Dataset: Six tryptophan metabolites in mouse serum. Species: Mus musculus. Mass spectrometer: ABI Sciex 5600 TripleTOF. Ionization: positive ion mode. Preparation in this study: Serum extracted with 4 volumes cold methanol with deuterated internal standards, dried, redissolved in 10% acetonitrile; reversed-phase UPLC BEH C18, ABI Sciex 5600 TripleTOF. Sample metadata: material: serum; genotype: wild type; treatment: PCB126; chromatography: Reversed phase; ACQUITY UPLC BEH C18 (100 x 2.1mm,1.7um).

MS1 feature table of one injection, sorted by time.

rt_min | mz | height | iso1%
4.79 | 338.0873 | 5.4e3 | -
4.87 | 246.1703 | 3.3e3 | 14
4.91 | 316.2123 | 2.3e4 | -
4.95 | 275.1466 | 3.1e3 | -
5.15 | 407.1896 | 5.1e3 | -
5.19 | 349.1840 | 7.5e3 | -
5.23 | 68.0116 | 2.9e3 | -
5.31 | 209.0783 | 3.2e4 | 10
5.31 | 169.0857 | 7.1e3 | -
5.31 | 151.0751 | 4.6e3 | -
5.31 | 123.0801 | 4.2e3 | 10
5.43 | 227.0891 | 8.4e3 | 11
5.43 | 187.0963 | 5.2e3 | 11
5.59 | 321.1664 | 3.1e3 | -
5.70 | 209.0789 | 3.3e4 | -
5.70 | 123.0803 | 4.1e3 | 12
5.70 | 169.0860 | 3.4e3 | -
5.70 | 187.0967 | 2.9e3 | -
5.70 | 141.0911 | 2.8e3 | -
5.70 | 258.0190 | 2.6e3 | -
5.70 | 497.1348 | 2.4e3 | -
5.78 | 457.1824 | 1.8e4 | 19
5.90 | 712.8311 | 1.5e4 | 79
5.90 | 285.1316 | 6.6e3 | 15
5.90 | 227.1281 | 3.0e3 | -
5.98 | 547.9156 | 1.5e5 | -
5.98 | 565.5548 | 5.0e4 | -
5.98 | 831.8606 | 4.9e4 | 76
5.98 | 554.9089 | 2.8e4 | 19
5.98 | 565.2194 | 1.8e4 | 56
5.98 | 565.8897 | 1.4e4 | 72
5.98 | 560.2308 | 1.2e4 | 89
5.98 | 555.5759 | 1.1e4 | -
5.98 | 847.3253 | 8.1e3 | 125
5.98 | 420.4264 | 8.0e3 | -
5.98 | 843.3528 | 7.8e3 | 53
5.98 | 424.4181 | 7.0e3 | -
5.98 | 424.1666 | 5.9e3 | -
5.98 | 420.6768 | 5.9e3 | -
5.98 | 424.6689 | 5.3e3 | -
5.98 | 416.4313 | 3.4e3 | -
5.98 | 853.8387 | 3.2e3 | -
5.98 | 858.8174 | 2.4e3 | 58
6.02 | 821.3706 | 7.1e5 | -
6.02 | 821.8727 | 2.3e5 | 4
6.02 | 820.8688 | 1.8e5 | -
6.02 | 547.5813 | 5.3e4 | -
6.02 | 416.6822 | 3.2e3 | -
6.14 | 245.1366 | 7.5e3 | -
6.26 | 197.0785 | 7.2e3 | -
6.26 | 241.1050 | 6.8e3 | -
6.26 | 157.0854 | 4.3e3 | -
6.38 | 481.2609 | 2.7e3 | -
6.50 | 241.1050 | 1.4e4 | 13
6.50 | 201.1120 | 1.1e4 | 9
6.57 | 260.1862 | 9.0e3 | -
6.69 | 255.1209 | 2.4e3 | -
6.89 | 241.1053 | 5.4e4 | 10
6.89 | 201.1120 | 7.0e3 | -
6.89 | 313.0611 | 5.9e3 | -
6.89 | 219.1223 | 3.5e3 | -
7.05 | 299.1460 | 3.0e3 | 17
7.33 | 54.0086 | 1.0e4 | -
7.45 | 158.9612 | 2.3e3 | -
7.56 | 211.0940 | 7.2e4 | -
7.56 | 171.1013 | 6.9e4 | -
7.56 | 125.0957 | 3.9e4 | -
7.56 | 399.1873 | 3.5e4 | -
7.56 | 233.0765 | 1.2e4 | -
7.56 | 283.0503 | 1.1e4 | -
7.56 | 153.0909 | 6.8e3 | -
7.56 | 284.0569 | 6.6e3 | 15
7.60 | 549.1837 | 2.1e4 | 18
7.60 | 553.1820 | 3.0e3 | -
7.60 | 529.1996 | 2.6e3 | -
7.60 | 527.2010 | 2.4e3 | -
7.64 | 215.1276 | 1.6e4 | 13
7.64 | 474.1555 | 2.3e3 | -
7.68 | 313.1625 | 1.7e4 | 13
7.68 | 273.1686 | 5.4e3 | -
7.76 | 255.1204 | 2.8e4 | 12
7.76 | 233.1383 | 5.6e3 | -
7.76 | 327.0766 | 3.0e3 | -
7.84 | 158.9612 | 2.8e3 | -
7.96 | 977.4932 | 1.3e4 | -
7.96 | 977.9958 | 5.6e3 | -
7.96 | 982.9882 | 4.5e3 | -
7.96 | 982.7373 | 4.2e3 | 82
8.79 | 269.1364 | 7.9e4 | -
8.79 | 270.1394 | 4.0e4 | -
8.79 | 247.1542 | 9.4e3 | 14
8.79 | 185.1172 | 9.0e3 | -
8.79 | 225.1101 | 8.7e3 | 12
8.79 | 297.0658 | 6.6e3 | -
8.79 | 139.1113 | 4.3e3 | -
8.79 | 298.0724 | 3.7e3 | 23
8.79 | 291.1183 | 2.9e3 | 14
8.79 | 341.0917 | 2.7e3 | 37
8.83 | 229.1436 | 5.5e4 | 17
8.83 | 300.0666 | 6.7e3 | -
8.83 | 537.2645 | 3.9e3 | -
8.83 | 301.0735 | 3.2e3 | 10
8.83 | 171.1008 | 3.1e3 | -
8.83 | 331.2096 | 2.8e3 | 21
8.83 | 546.2128 | 2.6e3 | -
8.83 | 285.1030 | 2.6e3 | -
9.03 | 688.3815 | 3.3e3 | -
9.23 | 641.1876 | 2.4e3 | -
9.47 | 853.9702 | 5.1e3 | -
9.47 | 854.0953 | 4.7e3 | -
9.47 | 854.2210 | 3.7e3 | -
9.47 | 759.3078 | 3.6e3 | -
9.47 | 975.9655 | 3.2e3 | -
9.47 | 975.8214 | 3.2e3 | -
9.47 | 759.1966 | 3.2e3 | -
9.47 | 976.1084 | 2.8e3 | -
9.51 | 853.8446 | 3.2e3 | 87
9.51 | 975.6794 | 2.6e3 | 11
9.51 | 759.0853 | 2.5e3 | 92
9.51 | 281.1724 | 2.4e3 | -
9.66 | 399.1780 | 2.0e4 | -
9.66 | 377.1960 | 7.9e3 | -
9.66 | 209.1171 | 4.5e3 | -
9.78 | 369.1526 | 2.9e3 | -
9.82 | 283.1522 | 5.1e3 | -
9.98 | 199.1330 | 1.5e4 | -
9.98 | 239.1258 | 1.2e4 | -
9.98 | 311.0825 | 8.2e3 | -
9.98 | 283.1516 | 6.3e3 | 17
9.98 | 312.0884 | 4.0e3 | -
9.98 | 153.1274 | 3.3e3 | -
9.98 | 243.1592 | 2.4e3 | 17
10.22 | 213.1103 | 1.7e4 | 11
10.30 | 972.1474 | 2.8e3 | -
10.34 | 930.1732 | 1.6e4 | 57
10.34 | 930.2717 | 1.6e4 | -
10.34 | 930.3730 | 1.5e4 | -
10.34 | 930.4733 | 1.5e4 | -
10.34 | 930.5737 | 1.1e4 | -
10.34 | 845.8858 | 9.8e3 | -
10.34 | 845.9775 | 9.4e3 | -
10.34 | 845.7941 | 8.1e3 | -
10.34 | 845.6112 | 7.6e3 | -
10.34 | 845.7025 | 7.6e3 | -
10.34 | 846.0666 | 6.9e3 | -
10.34 | 930.7737 | 5.1e3 | 17
10.34 | 846.1576 | 4.4e3 | -
10.34 | 929.8732 | 4.2e3 | 65
10.34 | 845.5225 | 3.3e3 | -
10.34 | 211.1336 | 3.3e3 | 18
10.34 | 846.2484 | 2.9e3 | -
10.34 | 233.1154 | 2.8e3 | -
10.34 | 775.3956 | 2.6e3 | -
10.34 | 932.4692 | 2.4e3 | -
10.34 | 932.5703 | 2.4e3 | -
10.34 | 846.3404 | 2.3e3 | 18
10.34 | 775.4809 | 2.3e3 | -
10.38 | 930.0729 | 5.8e3 | 25
10.38 | 929.9719 | 5.3e3 | -
10.53 | 266.1732 | 6.9e3 | -
10.53 | 226.1805 | 5.5e3 | -
10.61 | 970.2565 | 3.5e4 | 104
10.61 | 972.4789 | 3.9e3 | 204
10.61 | 972.3690 | 3.7e3 | 153
10.61 | 988.4833 | 2.7e3 | -
10.61 | 875.7323 | 2.6e3 | -
10.61 | 875.5319 | 2.5e3 | 65
10.61 | 988.3738 | 2.4e3 | -
10.61 | 967.2689 | 2.3e3 | -
10.61 | 988.2616 | 2.2e3 | 107
10.65 | 970.3672 | 5.4e4 | -
10.65 | 970.4784 | 4.1e4 | -
10.65 | 970.7014 | 3.5e4 | -
10.65 | 970.8119 | 3.0e4 | 7
10.65 | 971.0358 | 1.5e4 | 18
10.65 | 970.1439 | 1.2e4 | 66
10.65 | 873.5333 | 9.3e3 | -
10.65 | 873.6332 | 8.1e3 | -
10.65 | 277.0409 | 7.9e3 | -
10.65 | 873.4334 | 7.2e3 | -
10.65 | 970.0357 | 6.5e3 | -
10.65 | 873.7339 | 6.1e3 | -
10.65 | 873.3321 | 6.1e3 | 83
10.65 | 956.3614 | 5.3e3 | -
10.65 | 956.2512 | 5.3e3 | -
10.65 | 956.1394 | 5.2e3 | -
10.65 | 969.9232 | 4.1e3 | -
10.65 | 873.2331 | 3.5e3 | -
10.65 | 873.9351 | 2.8e3 | -
10.65 | 974.5842 | 2.8e3 | -
10.65 | 975.1421 | 2.6e3 | 115
10.65 | 299.0226 | 2.4e3 | -
10.65 | 975.0311 | 2.4e3 | 134
10.65 | 974.9184 | 2.4e3 | 132
10.65 | 875.6303 | 2.4e3 | -
10.65 | 875.8314 | 2.3e3 | -
10.73 | 948.3571 | 1.4e4 | -
10.73 | 948.2463 | 1.4e4 | -
10.73 | 948.4679 | 1.2e4 | -
10.73 | 948.5792 | 1.0e4 | -
10.73 | 383.1681 | 4.1e3 | -
10.81 | 968.5872 | 2.5e4 | -
10.81 | 968.4762 | 2.4e4 | -
10.81 | 968.8104 | 1.9e4 | -
10.81 | 968.3645 | 1.6e4 | 137
10.81 | 968.9212 | 1.5e4 | -
10.81 | 871.8295 | 9.4e3 | -
10.81 | 871.9313 | 9.2e3 | -
10.81 | 871.7305 | 8.5e3 | -
10.81 | 969.1424 | 7.0e3 | -
10.81 | 871.6303 | 6.2e3 | -
10.81 | 968.1426 | 5.9e3 | -
10.81 | 968.2530 | 5.7e3 | 64
10.81 | 971.2546 | 5.4e3 | -
10.81 | 971.3681 | 4.1e3 | -
10.81 | 871.5307 | 3.9e3 | 158
10.81 | 974.6956 | 2.7e3 | -
10.81 | 971.4762 | 2.5e3 | -
10.81 | 968.0344 | 2.4e3 | -
10.81 | 872.3323 | 2.2e3 | -
10.81 | 874.0331 | 2.2e3 | -
10.81 | 973.5892 | 2.2e3 | -
10.89 | 297.1678 | 8.0e3 | -
11.09 | 982.1459 | 1.7e4 | -
11.09 | 982.0353 | 1.4e4 | 94
11.09 | 981.9230 | 1.3e4 | 122
11.09 | 982.4813 | 9.2e3 | -
11.09 | 297.1681 | 5.8e3 | -
11.09 | 984.3645 | 3.3e3 | -
11.09 | 583.2558 | 2.6e3 | 41
11.13 | 397.1841 | 4.3e3 | -
11.13 | 213.1484 | 2.3e3 | -
11.17 | 277.1892 | 2.1e4 | -
11.17 | 255.2074 | 1.2e4 | -
11.25 | 373.2741 | 9.7e3 | 28
11.25 | 355.2622 | 4.5e3 | -
11.25 | 391.2844 | 2.4e3 | 25
11.41 | 397.1839 | 3.5e3 | -
11.64 | 343.2631 | 4.3e3 | -
11.68 | 391.2849 | 1.2e4 | 33
11.68 | 373.2740 | 8.7e3 | -
11.68 | 355.2633 | 2.4e3 | -
11.72 | 397.1833 | 5.9e3 | -
11.72 | 375.2025 | 2.7e3 | -
11.84 | 250.1784 | 1.7e4 | 25
11.84 | 228.1962 | 1.4e4 | 16
11.84 | 300.1999 | 1.0e4 | -
11.92 | 411.1998 | 3.7e3 | -
11.92 | 389.2173 | 2.5e3 | -
12.16 | 274.2749 | 5.6e4 | 18
12.16 | 411.2000 | 2.5e4 | 27
12.16 | 406.2447 | 3.6e3 | -
12.16 | 371.2073 | 2.5e3 | -
12.20 | 230.2484 | 2.3e3 | -
12.24 | 290.2698 | 6.3e3 | -
12.24 | 512.3364 | 4.8e3 | 37
12.36 | 309.1318 | 1.7e4 | 15
12.36 | 302.2162 | 6.1e3 | -
12.36 | 353.1939 | 4.8e3 | -
12.36 | 331.2111 | 3.7e3 | 35
12.36 | 304.1760 | 2.4e3 | -
12.40 | 583.2557 | 6.2e3 | 42
12.40 | 353.1581 | 5.1e3 | 18
12.44 | 425.2156 | 5.0e4 | 24
12.44 | 403.2338 | 3.4e4 | 24
12.44 | 373.2743 | 1.1e4 | 24
12.44 | 355.2636 | 1.0e4 | -
12.44 | 385.2225 | 8.9e3 | 22
12.44 | 397.1837 | 7.4e3 | 18
12.44 | 420.2594 | 7.1e3 | 30
12.44 | 257.1750 | 4.9e3 | -
12.44 | 441.2103 | 4.4e3 | -
12.44 | 291.1568 | 3.4e3 | -
12.44 | 392.2283 | 3.1e3 | -
12.44 | 233.1538 | 3.0e3 | -
12.44 | 459.1543 | 2.5e3 | -
12.47 | 436.2538 | 2.9e3 | -
12.51 | 344.2805 | 6.5e3 | -
12.55 | 237.1489 | 2.2e3 | -
12.59 | 395.2041 | 2.8e3 | -
12.67 | 352.2250 | 2.7e3 | 25
12.71 | 417.2489 | 2.1e4 | -
12.71 | 434.2754 | 6.8e3 | -
12.75 | 370.2964 | 1.1e4 | -
12.79 | 367.2103 | 3.7e3 | -
12.83 | 437.1953 | 2.0e4 | 30
12.83 | 393.2876 | 1.6e4 | 25
12.83 | 415.2135 | 1.0e4 | -
12.83 | 241.1810 | 2.2e3 | -
12.87 | 339.2158 | 4.7e3 | -
12.91 | 323.1475 | 7.9e3 | 19
12.95 | 350.2549 | 3.2e3 | -
12.95 | 241.1412 | 3.1e3 | -
12.95 | 379.2444 | 2.2e3 | -
12.99 | 431.2644 | 1.7e4 | 26
13.07 | 211.1333 | 2.3e3 | -
13.07 | 366.2420 | 2.2e3 | -
13.15 | 415.2113 | 2.5e5 | 24
13.15 | 437.1935 | 1.4e5 | 27
13.15 | 432.2384 | 5.6e4 | -
13.15 | 851.3984 | 2.3e4 | 50
13.15 | 460.2698 | 2.2e4 | 29
13.15 | 398.3270 | 1.7e4 | -
13.15 | 453.1680 | 8.6e3 | 29
13.15 | 281.1381 | 3.6e3 | -
13.19 | 588.3655 | 3.1e3 | -
13.19 | 331.2640 | 2.8e3 | -
13.19 | 487.2986 | 2.2e3 | 52
13.23 | 445.2805 | 5.6e4 | 27
13.23 | 463.3101 | 4.8e3 | -
13.23 | 195.1017 | 3.3e3 | -
13.23 | 209.1180 | 3.1e3 | -
13.23 | 472.3444 | 2.8e3 | -
13.27 | 307.2637 | 9.2e3 | 24
13.27 | 448.3434 | 8.9e3 | -
13.31 | 492.3095 | 5.9e3 | 31
13.35 | 337.1053 | 8.5e3 | -
13.35 | 381.3522 | 3.8e3 | -
13.39 | 337.2355 | 5.7e3 | 23
13.39 | 452.3120 | 3.2e3 | -
13.39 | 293.2089 | 2.7e3 | -
13.46 | 400.3420 | 1.5e5 | 26
13.46 | 380.2562 | 6.4e4 | 21
13.46 | 357.2789 | 4.5e3 | -
13.46 | 338.3418 | 3.6e3 | -
13.46 | 362.2437 | 2.7e3 | -
13.46 | 269.2110 | 2.2e3 | -
13.50 | 468.3087 | 1.6e5 | 24
13.50 | 325.3582 | 3.4e4 | -
13.50 | 490.2902 | 3.3e4 | 26
13.54 | 542.3230 | 9.4e5 | 29
13.54 | 500.2769 | 1.1e5 | 28
13.54 | 564.3056 | 1.0e5 | 32
13.54 | 522.2587 | 9.1e3 | 33
13.54 | 476.2783 | 8.8e3 | -
13.54 | 290.6393 | 7.8e3 | 34
13.54 | 299.6251 | 5.9e3 | -
13.58 | 566.3209 | 2.6e4 | -
13.58 | 496.3361 | 7.6e3 | -
13.58 | 525.2842 | 3.9e3 | -
13.58 | 588.3064 | 3.2e3 | -
13.62 | 518.3232 | 1.5e5 | 29
13.62 | 382.2705 | 3.3e4 | 22
13.62 | 540.3051 | 3.3e4 | 28
13.62 | 804.5534 | 8.4e3 | 51
13.62 | 506.3249 | 6.0e3 | -
13.62 | 530.3227 | 5.6e3 | -
13.62 | 726.4174 | 3.7e3 | -
13.62 | 414.3581 | 2.2e3 | -
13.66 | 826.5328 | 3.3e3 | 57
13.70 | 512.3350 | 5.8e4 | 27
13.70 | 534.3170 | 1.3e4 | -
13.74 | 494.3227 | 1.1e6 | 26
13.74 | 516.3054 | 1.3e5 | 27
13.74 | 275.6257 | 9.5e3 | -
13.74 | 497.3339 | 8.2e3 | -
13.74 | 266.6389 | 7.2e3 | -
13.74 | 476.3132 | 5.9e3 | -
13.74 | 357.2773 | 3.3e3 | -
13.78 | 385.2739 | 5.4e3 | -
13.78 | 559.2932 | 5.0e3 | -
13.78 | 639.4420 | 2.4e3 | -
13.82 | 543.3245 | 3.7e4 | -
13.82 | 778.5372 | 6.0e3 | -
13.82 | 556.3381 | 5.1e3 | -
13.82 | 934.5299 | 2.3e3 | -
13.82 | 550.2990 | 2.3e3 | -
13.86 | 548.2750 | 2.6e4 | 43
13.86 | 428.3743 | 2.3e4 | -
13.86 | 622.2671 | 4.6e3 | -
13.86 | 538.4249 | 4.5e3 | -
13.86 | 791.5623 | 3.1e3 | -
13.86 | 529.3804 | 2.5e3 | -
13.86 | 952.5381 | 2.5e3 | 73
13.90 | 568.3397 | 3.9e6 | 33
13.90 | 526.2933 | 5.6e5 | 32
13.90 | 590.3222 | 2.2e5 | 33
13.90 | 312.6335 | 1.1e4 | -
13.90 | 303.6478 | 1.1e4 | -
13.90 | 508.2848 | 7.7e3 | -
13.90 | 295.6580 | 4.6e3 | -
13.94 | 502.2931 | 2.5e5 | 32
13.94 | 482.3243 | 1.5e5 | -
13.94 | 566.3222 | 6.3e4 | 33
13.94 | 480.3450 | 6.9e3 | -
13.94 | 300.6329 | 4.9e3 | 30
13.94 | 554.2885 | 3.7e3 | -
13.94 | 647.4420 | 3.4e3 | -
13.94 | 283.6564 | 2.6e3 | -
13.94 | 708.4099 | 2.5e3 | -
13.98 | 544.3400 | 1.1e6 | 34
13.98 | 478.2929 | 1.0e5 | 30
13.98 | 560.2994 | 1.2e4 | 49
13.98 | 810.9816 | 5.7e3 | -
13.98 | 552.3195 | 5.1e3 | -
13.98 | 803.4963 | 4.4e3 | -
13.98 | 821.4677 | 2.9e3 | -
14.02 | 520.3392 | 4.9e6 | 30
14.02 | 542.3224 | 2.3e5 | 30
14.02 | 518.6888 | 2.9e4 | -
